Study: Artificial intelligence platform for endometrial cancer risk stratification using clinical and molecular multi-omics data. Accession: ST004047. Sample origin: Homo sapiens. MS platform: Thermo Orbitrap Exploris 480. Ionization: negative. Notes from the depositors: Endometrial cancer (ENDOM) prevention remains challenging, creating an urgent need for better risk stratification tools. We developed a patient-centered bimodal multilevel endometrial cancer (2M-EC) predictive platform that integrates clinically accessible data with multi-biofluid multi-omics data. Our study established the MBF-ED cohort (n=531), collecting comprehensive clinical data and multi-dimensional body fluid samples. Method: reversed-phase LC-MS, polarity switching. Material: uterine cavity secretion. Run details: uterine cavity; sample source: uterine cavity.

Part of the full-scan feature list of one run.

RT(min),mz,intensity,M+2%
7.43,598.373,2.4e6,7
7.43,524.336,1.7e6,-
7.44,321.207,5.1e5,-
7.45,251.202,9.2e5,-
7.46,448.307,4.7e6,5
7.46,374.291,2.2e6,-
7.47,498.290,4.4e6,-
7.47,275.165,1.2e6,-
7.47,314.270,9.1e5,-
7.47,101.061,8.9e5,-
7.47,143.991,8.2e5,-
7.47,250.121,6.9e5,-
7.48,618.120,2.5e6,-
7.48,313.238,1.7e6,-
7.48,601.130,1.4e6,-
7.48,275.095,1.1e6,-
7.48,596.138,1.1e6,-
7.48,591.101,9.5e5,32
7.48,697.148,9.4e5,-
7.49,398.937,5.3e6,6
7.49,251.114,3.9e6,-
7.49,339.166,1.1e6,-
7.49,239.067,1.0e6,-
7.49,372.275,1.0e6,-
7.49,329.138,8.8e5,-
7.49,234.103,7.3e5,-
7.49,312.254,6.0e5,-
7.49,353.182,5.8e5,-
7.49,288.619,5.8e5,-
7.50,262.091,1.6e6,-
7.50,213.150,1.2e6,-
7.51,321.147,2.4e6,-
7.51,249.186,2.3e6,-
7.51,255.197,8.8e5,-
7.53,225.111,2.0e6,-
7.53,337.236,1.9e6,-
7.53,242.101,1.7e6,-
7.53,449.327,8.3e5,-
7.53,215.082,6.7e5,-
7.53,359.223,6.3e5,-
